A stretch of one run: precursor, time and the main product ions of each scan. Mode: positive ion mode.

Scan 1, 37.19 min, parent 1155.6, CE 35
* 507.2 43
* 508.4 15
* 846.7 26
* 991.6 79
* 992.8 22
* 1008.7 59
* 1021.8 14
* 1046.4 15
* 1069.6 18
* 1095.5 100

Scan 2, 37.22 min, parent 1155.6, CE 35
* 507.3 21
* 875.4 23
* 938.0 19
* 991.4 66
* 1009.6 19
* 1069.6 10
* 1095.4 100
* 1122.3 15
* 1123.7 28
* 1136.8 40

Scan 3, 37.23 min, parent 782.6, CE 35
* 502.5 25
* 520.4 12
* 598.7 14
* 599.7 9
* 639.5 4
* 640.9 4
* 641.7 10
* 722.3 100
* 723.4 45
* 764.4 12

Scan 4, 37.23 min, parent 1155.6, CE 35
* 416.2 38
* 859.4 56
* 875.7 32
* 948.7 28
* 991.5 92
* 992.5 59
* 993.4 34
* 1012.8 40
* 1095.8 100
* 1096.7 34

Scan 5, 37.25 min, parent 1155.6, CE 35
* 423.4 65
* 567.1 51
* 581.3 49
* 585.1 63
* 725.2 86
* 743.1 36
* 799.3 92
* 817.2 78
* 923.0 100
* 993.0 29

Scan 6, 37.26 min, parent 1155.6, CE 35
* 677.2 38
* 715.3 55
* 895.4 58
* 991.7 39
* 992.6 60
* 1009.3 39
* 1095.4 100
* 1096.2 59
* 1123.6 38
* 1137.4 39

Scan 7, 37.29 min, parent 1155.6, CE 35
* 423.4 77
* 567.1 56
* 581.4 51
* 585.2 57
* 725.0 86
* 743.1 35
* 799.2 100
* 817.0 86
* 923.2 98
* 992.9 28

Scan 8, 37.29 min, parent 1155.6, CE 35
* 405.5 50
* 423.4 80
* 725.2 89
* 923.3 61
* 975.2 44
* 991.3 45
* 993.1 44
* 1071.5 31
* 1095.5 100
* 1111.5 34

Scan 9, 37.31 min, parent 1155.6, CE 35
* 585.2 27
* 597.6 29
* 795.3 34
* 895.5 39
* 925.3 29
* 971.5 33
* 992.3 63
* 1097.4 50
* 1139.7 100
* 1143.6 100

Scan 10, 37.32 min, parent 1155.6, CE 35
* 423.3 68
* 567.0 49
* 581.4 51
* 585.1 60
* 725.1 80
* 743.0 43
* 799.2 100
* 817.1 69
* 923.2 98
* 993.0 32

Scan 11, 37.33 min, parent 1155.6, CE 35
* 585.2 45
* 786.7 44
* 799.3 42
* 991.6 100
* 992.3 62
* 993.2 52
* 994.6 38
* 1093.5 41
* 1095.5 77
* 1096.4 68

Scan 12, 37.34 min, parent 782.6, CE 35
* 502.3 17
* 520.4 21
* 534.1 6
* 599.4 12
* 638.5 5
* 641.5 5
* 722.3 100
* 723.5 51
* 736.3 5
* 763.4 5

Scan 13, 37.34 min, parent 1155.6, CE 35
* 645.2 20
* 658.5 41
* 753.5 20
* 944.7 31
* 993.4 100
* 1072.0 24
* 1072.7 74
* 1095.3 21
* 1096.5 34
* 1097.4 69

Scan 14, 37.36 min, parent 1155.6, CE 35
* 423.5 56
* 567.0 48
* 581.5 41
* 585.1 47
* 725.1 80
* 743.0 41
* 799.2 100
* 817.2 61
* 923.0 86
* 992.9 34

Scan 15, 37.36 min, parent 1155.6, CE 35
* 423.5 38
* 585.1 46
* 725.4 69
* 817.1 25
* 975.4 43
* 991.7 100
* 992.5 52
* 1093.2 31
* 1095.6 92
* 1096.3 40

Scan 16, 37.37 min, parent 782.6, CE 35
* 502.5 38
* 520.5 24
* 598.5 9
* 599.5 10
* 638.5 10
* 641.6 14
* 722.4 100
* 723.5 56
* 763.1 7
* 764.3 15

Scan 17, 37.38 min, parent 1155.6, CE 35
* 780.2 71
* 895.3 21
* 900.6 9
* 977.8 70
* 993.6 74
* 1096.3 9
* 1097.5 43
* 1113.5 32
* 1120.7 100

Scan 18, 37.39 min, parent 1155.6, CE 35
* 423.4 61
* 567.2 43
* 581.4 46
* 585.0 72
* 725.1 77
* 742.9 39
* 799.2 100
* 817.1 78
* 923.1 85
* 975.0 29

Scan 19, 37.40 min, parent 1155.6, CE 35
* 656.4 21
* 726.3 23
* 745.4 30
* 817.5 32
* 990.7 35
* 991.7 25
* 992.5 100
* 1070.4 34
* 1095.5 77
* 1096.6 72

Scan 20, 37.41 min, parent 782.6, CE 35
* 288.4 5
* 502.5 30
* 520.4 22
* 598.7 12
* 626.3 5
* 641.6 6
* 721.7 14
* 722.3 100
* 723.5 28
* 764.2 10

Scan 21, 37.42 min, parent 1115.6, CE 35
* 559.3 82
* 812.1 74
* 907.2 65
* 946.6 42
* 984.0 45
* 997.7 41
* 1017.5 37
* 1027.1 94
* 1030.1 100
* 1050.8 67

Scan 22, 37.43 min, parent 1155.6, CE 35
* 423.4 56
* 567.0 43
* 581.5 44
* 585.1 47
* 725.0 72
* 743.0 39
* 799.2 100
* 817.1 64
* 923.0 93
* 992.9 30

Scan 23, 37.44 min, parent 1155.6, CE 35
* 499.5 48
* 786.1 36
* 847.5 87
* 991.3 52
* 992.6 100
* 1007.0 41
* 1060.7 49
* 1095.5 82
* 1096.6 64
* 1120.4 58

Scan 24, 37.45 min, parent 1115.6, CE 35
* 438.6 26
* 704.6 44
* 721.6 24
* 833.4 58
* 1030.2 24
* 1053.4 100
* 1055.1 27
* 1069.4 60
* 1079.7 37
* 1097.7 34

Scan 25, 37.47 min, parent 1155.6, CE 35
* 507.3 62
* 524.6 94
* 611.1 39
* 846.5 66
* 949.3 36
* 991.6 85
* 1009.2 51
* 1094.4 65
* 1095.6 100
* 1097.1 47

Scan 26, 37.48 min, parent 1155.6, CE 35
* 507.2 37
* 610.7 35
* 821.4 30
* 991.7 32
* 1052.7 38
* 1095.4 100
* 1096.5 46
* 1112.2 44
* 1137.4 34
* 1138.3 46

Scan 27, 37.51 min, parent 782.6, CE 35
* 502.5 23
* 520.4 17
* 597.5 4
* 598.5 11
* 599.5 12
* 641.6 4
* 721.9 26
* 722.5 100
* 723.4 42
* 763.5 4

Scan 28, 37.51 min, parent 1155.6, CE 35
* 618.5 100
* 831.0 53
* 847.6 63
* 965.8 59
* 1008.4 37
* 1009.8 31
* 1011.5 34
* 1093.5 85
* 1123.9 33
* 1136.4 76

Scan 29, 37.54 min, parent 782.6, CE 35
* 502.6 20
* 520.4 8
* 544.1 4
* 598.6 14
* 638.5 6
* 641.6 7
* 722.3 100
* 723.5 23
* 763.6 3
* 764.5 4

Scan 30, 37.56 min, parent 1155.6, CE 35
* 523.5 26
* 556.9 35
* 856.4 41
* 922.5 35
* 1009.6 65
* 1027.5 35
* 1029.3 43
* 1092.7 30
* 1095.5 100
* 1137.4 34

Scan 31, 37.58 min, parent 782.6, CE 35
* 502.5 15
* 520.4 13
* 577.7 3
* 598.7 9
* 599.6 9
* 641.6 4
* 722.4 100
* 723.6 40
* 746.4 5
* 764.0 9

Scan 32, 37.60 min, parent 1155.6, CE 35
* 506.0 47
* 708.6 60
* 721.6 43
* 726.8 49
* 795.5 42
* 846.7 48
* 944.1 57
* 961.0 88
* 1009.7 100
* 1062.0 89

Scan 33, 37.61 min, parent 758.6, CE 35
* 478.5 45
* 496.6 88
* 502.7 74
* 599.6 55
* 671.5 36
* 676.8 34
* 711.7 67
* 713.4 100
* 736.4 31
* 739.5 84

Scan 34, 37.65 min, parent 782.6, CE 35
* 502.4 24
* 520.5 13
* 598.7 16
* 599.6 10
* 638.8 5
* 640.1 6
* 641.5 11
* 722.4 100
* 723.5 35
* 763.2 7

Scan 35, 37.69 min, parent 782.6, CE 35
* 502.5 21
* 520.5 10
* 577.0 4
* 598.6 11
* 599.5 8
* 641.4 4
* 721.7 11
* 722.5 100
* 723.5 41
* 764.4 9

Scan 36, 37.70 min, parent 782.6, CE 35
* 455.6 30
* 502.6 62
* 504.2 48
* 521.6 39
* 641.5 65
* 642.5 32
* 724.8 93
* 725.6 31
* 766.5 100
* 767.5 24

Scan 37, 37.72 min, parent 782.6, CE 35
* 502.4 20
* 520.3 15
* 598.4 14
* 599.6 19
* 639.6 7
* 640.8 9
* 641.6 11
* 722.4 100
* 723.5 60
* 764.3 6

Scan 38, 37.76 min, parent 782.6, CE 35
* 502.3 26
* 520.4 17
* 598.2 8
* 598.9 10
* 599.7 7
* 641.5 12
* 721.8 12
* 722.5 100
* 723.6 77
* 764.1 10

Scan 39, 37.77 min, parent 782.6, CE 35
* 502.6 50
* 503.6 50
* 520.3 37
* 521.4 23
* 600.6 24
* 641.7 35
* 685.6 28
* 723.2 51
* 724.5 100
* 765.6 42

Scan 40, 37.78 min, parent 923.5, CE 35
* 405.4 20
* 423.3 100
* 441.4 7
* 567.1 46
* 581.4 78
* 584.8 14
* 599.2 18
* 725.3 89
* 742.5 12
* 743.3 17

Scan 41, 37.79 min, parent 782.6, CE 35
* 502.4 25
* 520.0 8
* 520.6 7
* 598.8 8
* 599.5 9
* 638.5 7
* 641.3 7
* 722.4 100
* 723.4 46
* 763.7 6

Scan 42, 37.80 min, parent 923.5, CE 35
* 365.4 6
* 405.5 18
* 423.4 100
* 441.3 7
* 567.0 75
* 581.4 81
* 585.0 14
* 599.4 16
* 725.2 84
* 742.9 27

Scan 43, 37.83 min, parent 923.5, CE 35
* 405.4 25
* 423.3 100
* 441.3 11
* 549.1 10
* 567.0 58
* 581.4 80
* 599.3 27
* 724.7 22
* 725.3 84
* 743.0 27

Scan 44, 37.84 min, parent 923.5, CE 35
* 405.4 38
* 423.3 100
* 424.4 37
* 566.9 68
* 581.3 95
* 582.4 29
* 599.4 28
* 725.1 70
* 726.2 31
* 743.2 25

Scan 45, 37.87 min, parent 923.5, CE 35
* 405.5 18
* 423.4 100
* 549.1 9
* 567.0 54
* 581.5 78
* 585.0 7
* 599.3 18
* 725.2 90
* 742.5 8
* 743.2 15

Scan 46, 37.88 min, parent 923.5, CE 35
* 405.4 16
* 423.4 100
* 424.5 39
* 567.0 58
* 568.1 34
* 581.4 40
* 582.3 26
* 725.1 74
* 726.1 29
* 743.2 29

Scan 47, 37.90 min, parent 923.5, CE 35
* 405.4 21
* 423.4 100
* 441.4 7
* 549.2 7
* 566.9 67
* 581.3 75
* 585.1 9
* 599.2 25
* 725.1 90
* 743.1 21

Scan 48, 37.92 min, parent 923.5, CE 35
* 405.4 20
* 423.4 65
* 424.5 46
* 566.9 51
* 568.1 33
* 581.5 69
* 599.3 33
* 725.0 100
* 726.1 70
* 743.0 30

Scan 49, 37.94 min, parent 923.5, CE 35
* 405.4 20
* 423.5 100
* 567.1 53
* 581.3 77
* 585.0 10
* 599.2 21
* 724.7 25
* 725.3 67
* 742.8 19
* 743.5 11

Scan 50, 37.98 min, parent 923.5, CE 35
* 405.4 22
* 423.4 100
* 567.0 64
* 581.3 76
* 585.0 13
* 599.3 19
* 724.7 14
* 725.3 73
* 743.1 27
* 905.4 11

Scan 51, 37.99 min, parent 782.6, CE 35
* 502.3 27
* 503.5 33
* 520.7 22
* 599.3 14
* 640.6 16
* 642.5 16
* 723.2 100
* 724.4 38
* 737.5 11
* 765.7 10

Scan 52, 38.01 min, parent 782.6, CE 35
* 502.5 26
* 520.4 12
* 598.5 15
* 599.6 12
* 638.9 5
* 641.3 5
* 721.1 8
* 722.5 100
* 723.5 50
* 736.3 4

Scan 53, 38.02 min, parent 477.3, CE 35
* 335.3 100
* 336.3 5
* 459.2 4

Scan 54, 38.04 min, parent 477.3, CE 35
* 335.4 100
* 336.4 4
* 459.3 4

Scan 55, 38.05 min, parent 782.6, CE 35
* 502.5 29
* 520.5 23
* 567.6 8
* 598.5 13
* 599.6 12
* 641.5 13
* 721.8 29
* 722.4 100
* 723.4 50
* 763.8 7

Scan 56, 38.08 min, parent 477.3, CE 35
* 335.3 100
* 336.3 5
* 459.3 4

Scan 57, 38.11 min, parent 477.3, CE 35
* 335.3 100
* 336.3 6
* 459.4 4

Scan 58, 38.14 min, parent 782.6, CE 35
* 502.5 27
* 520.5 14
* 598.6 5
* 599.5 16
* 641.3 4
* 659.5 4
* 721.7 7
* 722.4 100
* 723.5 40
* 763.6 4

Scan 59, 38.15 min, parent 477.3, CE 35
* 335.3 100
* 336.3 4
* 459.3 4

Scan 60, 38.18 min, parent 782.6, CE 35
* 470.4 3
* 502.4 18
* 520.5 15
* 597.4 3
* 598.5 13
* 599.4 17
* 641.3 12
* 722.4 100
* 723.5 49
* 764.7 10

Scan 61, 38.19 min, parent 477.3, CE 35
* 335.3 100
* 336.3 4
* 459.2 5

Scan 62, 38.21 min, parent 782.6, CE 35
* 502.6 12
* 520.6 14
* 598.4 10
* 599.6 18
* 638.7 7
* 641.2 11
* 721.9 33
* 722.6 100
* 723.5 43
* 764.5 7

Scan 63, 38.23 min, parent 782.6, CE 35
* 502.4 58
* 503.4 51
* 504.6 28
* 520.5 52
* 601.7 29
* 620.6 26
* 641.4 27
* 716.3 24
* 725.4 44
* 766.4 100

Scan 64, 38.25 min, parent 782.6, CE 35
* 502.5 29
* 503.4 97
* 520.4 30
* 521.4 22
* 599.7 34
* 600.6 19
* 642.7 22
* 723.2 42
* 724.4 100
* 765.4 46

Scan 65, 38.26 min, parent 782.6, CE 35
* 502.4 48
* 503.7 55
* 504.6 61
* 521.3 30
* 601.3 36
* 643.4 100
* 724.9 39
* 738.6 32
* 766.5 52
* 767.4 35

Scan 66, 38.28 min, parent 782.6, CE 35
* 466.9 6
* 502.5 33
* 520.4 8
* 598.5 16
* 599.5 12
* 639.5 13
* 721.5 21
* 722.4 100
* 723.4 79
* 764.4 4

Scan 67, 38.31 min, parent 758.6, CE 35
* 233.4 27
* 478.4 51
* 496.5 90
* 502.7 76
* 503.9 32
* 575.6 28
* 599.6 100
* 697.4 45
* 715.6 43
* 740.3 82

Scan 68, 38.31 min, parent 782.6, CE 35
* 502.5 17
* 520.4 11
* 598.6 13
* 599.5 6
* 621.4 4
* 641.0 5
* 641.8 6
* 721.5 10
* 722.4 100
* 723.6 32

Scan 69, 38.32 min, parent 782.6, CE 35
* 502.5 24
* 503.6 14
* 521.5 23
* 640.6 12
* 642.6 27
* 670.1 9
* 723.3 39
* 724.5 100
* 737.4 10
* 765.0 30

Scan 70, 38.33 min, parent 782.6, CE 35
* 502.4 97
* 503.5 100
* 504.6 50
* 520.5 96
* 522.4 51
* 641.6 45
* 643.7 50
* 686.6 48
* 724.4 64
* 766.6 46

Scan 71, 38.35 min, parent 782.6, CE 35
* 502.1 7
* 502.7 31
* 520.4 10
* 598.4 7
* 599.5 11
* 640.9 3
* 641.6 9
* 722.3 100
* 723.5 45
* 763.5 5

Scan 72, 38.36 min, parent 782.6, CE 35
* 309.2 29
* 502.6 74
* 504.5 32
* 520.4 50
* 600.6 47
* 655.7 39
* 724.5 100
* 725.5 71
* 727.6 43
* 766.2 83

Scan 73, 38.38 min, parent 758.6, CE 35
* 496.5 93
* 502.5 100
* 503.4 35
* 513.1 44
* 599.5 60
* 616.4 38
* 705.7 45
* 715.5 48
* 738.7 48
* 739.7 48

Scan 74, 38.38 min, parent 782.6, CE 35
* 502.4 23
* 520.4 9
* 598.9 10
* 599.5 7
* 641.4 6
* 721.7 13
* 722.5 100
* 723.5 40
* 736.2 5
* 763.9 7

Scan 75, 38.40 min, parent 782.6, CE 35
* 502.3 38
* 503.3 36
* 504.7 49
* 522.5 38
* 601.6 47
* 641.5 31
* 643.7 78
* 724.5 28
* 725.5 34
* 766.5 100

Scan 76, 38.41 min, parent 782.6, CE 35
* 502.3 27
* 520.5 17
* 597.7 8
* 598.8 7
* 599.7 6
* 639.2 6
* 684.5 6
* 721.7 19
* 722.5 100
* 723.4 48

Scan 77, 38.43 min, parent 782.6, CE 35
* 461.4 61
* 502.5 60
* 521.6 42
* 600.5 33
* 643.2 51
* 696.7 33
* 724.4 100
* 725.3 44
* 766.0 51
* 767.7 32

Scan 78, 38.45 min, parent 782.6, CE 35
* 502.4 33
* 520.4 8
* 598.5 10
* 599.6 7
* 639.9 6
* 640.5 9
* 641.5 8
* 721.6 19
* 722.4 100
* 723.5 59

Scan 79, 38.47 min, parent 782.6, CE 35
* 461.6 35
* 502.4 56
* 503.5 43
* 504.5 45
* 521.4 31
* 522.5 89
* 638.9 31
* 724.6 83
* 725.6 59
* 766.5 100

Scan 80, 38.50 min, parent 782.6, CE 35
* 503.3 100
* 504.5 85
* 569.3 31
* 599.5 24
* 601.4 28
* 622.2 52
* 641.7 51
* 643.0 43
* 724.9 42
* 766.4 93

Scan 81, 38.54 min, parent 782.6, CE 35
* 502.4 37
* 503.3 49
* 504.3 42
* 522.7 50
* 641.6 59
* 718.1 35
* 724.5 100
* 725.7 60
* 748.4 32
* 766.4 48

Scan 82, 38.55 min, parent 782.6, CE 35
* 502.4 35
* 520.4 25
* 598.4 9
* 599.7 15
* 640.0 6
* 721.3 7
* 722.5 100
* 723.6 44
* 744.7 9
* 764.7 8

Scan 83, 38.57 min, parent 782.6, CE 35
* 502.5 44
* 520.4 68
* 521.5 43
* 522.5 68
* 601.7 45
* 642.4 39
* 643.4 100
* 725.4 57
* 740.2 67
* 766.6 65

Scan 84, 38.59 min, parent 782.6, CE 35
* 502.4 23
* 520.4 16
* 598.5 13
* 599.4 9
* 639.6 5
* 641.5 12
* 683.8 4
* 721.9 36
* 722.5 100
* 723.5 40

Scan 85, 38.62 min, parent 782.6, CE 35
* 470.6 4
* 502.4 20
* 520.0 4
* 520.6 16
* 597.7 4
* 598.6 8
* 599.6 7
* 646.1 4
* 722.4 100
* 723.6 54

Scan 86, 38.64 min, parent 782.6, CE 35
* 502.3 41
* 503.4 35
* 520.5 31
* 522.5 63
* 569.5 21
* 622.5 22
* 642.8 57
* 724.7 87
* 725.5 100
* 766.3 38

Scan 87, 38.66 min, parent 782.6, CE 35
* 385.5 3
* 502.4 17
* 520.5 21
* 598.4 13
* 599.5 6
* 684.4 3
* 722.3 100
* 723.4 41
* 763.7 6
* 764.6 5

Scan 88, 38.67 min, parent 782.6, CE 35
* 493.4 21
* 502.4 32
* 503.5 24
* 504.5 41
* 522.5 28
* 641.3 25
* 642.6 27
* 724.2 24
* 725.4 39
* 766.3 100

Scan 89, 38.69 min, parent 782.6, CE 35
* 502.4 28
* 520.3 18
* 597.7 11
* 598.6 19
* 599.5 5
* 638.9 6
* 641.8 5
* 721.8 15
* 722.4 100
* 723.4 48

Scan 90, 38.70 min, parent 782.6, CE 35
* 502.5 85
* 503.5 88
* 504.5 100
* 522.5 71
* 686.6 43
* 688.4 41
* 724.4 48
* 725.1 67
* 725.9 38
* 766.1 90

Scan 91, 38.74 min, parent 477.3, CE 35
* 243.3 3
* 261.2 6
* 305.3 2
* 335.3 82
* 336.4 5
* 415.2 10
* 458.4 17
* 459.2 100

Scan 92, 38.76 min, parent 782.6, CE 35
* 385.5 4
* 502.3 20
* 520.6 11
* 598.5 6
* 599.6 4
* 641.5 6
* 721.7 9
* 722.5 100
* 723.5 47
* 764.7 4

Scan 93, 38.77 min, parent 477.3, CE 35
* 261.3 4
* 335.3 66
* 336.4 4
* 415.3 9
* 459.2 100

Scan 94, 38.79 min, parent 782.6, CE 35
* 502.6 32
* 520.4 11
* 598.6 13
* 599.6 9
* 641.6 13
* 721.5 7
* 722.5 100
* 723.5 43
* 764.2 6
* 764.8 7

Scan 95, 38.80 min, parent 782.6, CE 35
* 502.3 33
* 503.6 16
* 520.3 30
* 521.5 22
* 600.5 19
* 640.4 16
* 709.6 16
* 723.1 58
* 724.3 100
* 765.4 39

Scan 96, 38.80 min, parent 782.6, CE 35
* 502.8 63
* 503.6 37
* 522.3 78
* 641.5 40
* 642.6 94
* 723.9 77
* 724.6 69
* 725.3 44
* 766.1 56
* 766.8 100

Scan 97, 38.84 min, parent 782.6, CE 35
* 502.5 45
* 503.4 37
* 504.5 79
* 522.4 44
* 622.3 38
* 641.2 46
* 642.6 53
* 643.7 65
* 724.3 100
* 725.5 45

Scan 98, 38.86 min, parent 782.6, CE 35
* 502.4 28
* 520.4 20
* 577.0 4
* 598.5 24
* 599.4 12
* 641.3 7
* 651.3 5
* 722.4 100
* 723.5 47
* 763.7 5

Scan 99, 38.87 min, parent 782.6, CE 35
* 452.2 30
* 502.5 46
* 503.7 55
* 504.6 28
* 522.4 29
* 641.4 28
* 642.8 35
* 724.4 100
* 725.6 72
* 766.4 82

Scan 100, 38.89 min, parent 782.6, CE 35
* 385.4 8
* 502.5 29
* 520.4 26
* 598.5 5
* 599.6 14
* 641.6 6
* 721.7 22
* 722.5 100
* 723.4 79
* 763.8 6

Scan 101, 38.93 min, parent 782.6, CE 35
* 502.4 31
* 520.5 19
* 598.4 12
* 599.5 17
* 639.6 5
* 641.4 6
* 721.7 14
* 722.5 100
* 723.5 32
* 763.5 4

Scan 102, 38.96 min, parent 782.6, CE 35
* 502.4 38
* 520.4 31
* 598.4 11
* 599.7 16
* 641.5 10
* 721.5 13
* 722.5 100
* 723.5 61
* 744.9 6
* 763.7 7

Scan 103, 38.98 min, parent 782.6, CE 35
* 386.3 27
* 461.4 26
* 502.6 67
* 503.5 41
* 504.4 70
* 601.5 28
* 642.9 35
* 724.5 100
* 725.7 58
* 766.4 41

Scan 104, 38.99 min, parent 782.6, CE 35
* 502.5 27
* 520.4 16
* 598.3 19
* 599.5 9
* 638.7 4
* 641.6 9
* 721.8 18
* 722.4 100
* 723.5 41
* 763.8 8

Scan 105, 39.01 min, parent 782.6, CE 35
* 503.6 32
* 504.4 92
* 520.4 42
* 521.5 44
* 522.4 100
* 641.7 54
* 643.6 82
* 647.9 35
* 724.5 65
* 766.4 81

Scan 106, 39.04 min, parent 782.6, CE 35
* 503.3 34
* 504.6 57
* 520.5 72
* 600.8 71
* 640.9 27
* 642.6 32
* 643.3 33
* 724.5 100
* 725.4 42
* 766.4 65

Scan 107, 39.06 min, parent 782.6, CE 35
* 502.3 22
* 520.4 20
* 577.0 4
* 597.7 6
* 598.5 13
* 641.7 5
* 721.4 7
* 722.5 100
* 723.6 42
* 764.3 4

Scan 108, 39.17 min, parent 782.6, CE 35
* 502.4 34
* 503.4 40
* 520.4 17
* 521.6 25
* 600.3 17
* 640.6 17
* 641.2 14
* 723.4 41
* 724.4 100
* 765.5 29

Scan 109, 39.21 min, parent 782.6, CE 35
* 502.4 98
* 503.5 46
* 520.4 94
* 521.7 54
* 522.5 40
* 643.5 46
* 724.6 100
* 725.3 62
* 740.6 29
* 766.6 38

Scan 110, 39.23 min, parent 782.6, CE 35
* 502.4 26
* 520.5 14
* 576.5 6
* 598.5 16
* 599.5 16
* 641.6 8
* 682.4 4
* 721.5 10
* 722.5 100
* 723.5 52

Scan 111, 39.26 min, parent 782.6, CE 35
* 502.6 21
* 520.5 28
* 597.4 6
* 598.5 19
* 599.4 12
* 641.4 9
* 721.3 8
* 722.4 100
* 723.5 40
* 764.4 4

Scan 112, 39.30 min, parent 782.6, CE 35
* 502.4 16
* 520.4 8
* 598.5 17
* 599.6 8
* 603.4 9
* 640.0 4
* 641.3 8
* 722.3 100
* 723.4 43
* 773.0 2

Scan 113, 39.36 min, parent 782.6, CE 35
* 502.4 28
* 520.4 10
* 597.9 5
* 598.7 11
* 599.6 15
* 603.3 18
* 641.5 11
* 721.8 17
* 722.5 100
* 723.6 42

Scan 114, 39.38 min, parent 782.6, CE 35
* 503.6 29
* 504.6 54
* 520.3 52
* 521.5 37
* 522.5 27
* 643.6 51
* 680.5 24
* 723.3 23
* 724.6 100
* 725.5 56

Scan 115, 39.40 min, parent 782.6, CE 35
* 502.4 38
* 520.5 33
* 598.6 12
* 599.5 13
* 603.4 17
* 640.5 7
* 641.5 7
* 721.9 34
* 722.6 100
* 723.6 94

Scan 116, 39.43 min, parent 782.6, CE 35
* 502.4 33
* 520.3 19
* 598.5 12
* 599.6 6
* 641.5 6
* 721.2 6
* 722.4 100
* 723.6 29
* 763.8 6
* 764.5 6

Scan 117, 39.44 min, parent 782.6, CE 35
* 502.4 49
* 503.5 36
* 504.5 39
* 520.4 29
* 620.6 31
* 642.4 32
* 724.3 100
* 725.5 49
* 765.5 29
* 766.6 35

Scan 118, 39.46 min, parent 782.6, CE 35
* 502.2 29
* 520.5 16
* 598.5 21
* 599.6 16
* 641.4 9
* 721.6 15
* 722.5 100
* 723.4 88
* 763.7 6
* 764.4 6

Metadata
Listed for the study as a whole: Medicago truncatula, blank sample
Acquired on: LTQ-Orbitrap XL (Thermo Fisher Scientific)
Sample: organism: Medicago truncatula; treatment: 15N-labeled; tissue: shoot
Project: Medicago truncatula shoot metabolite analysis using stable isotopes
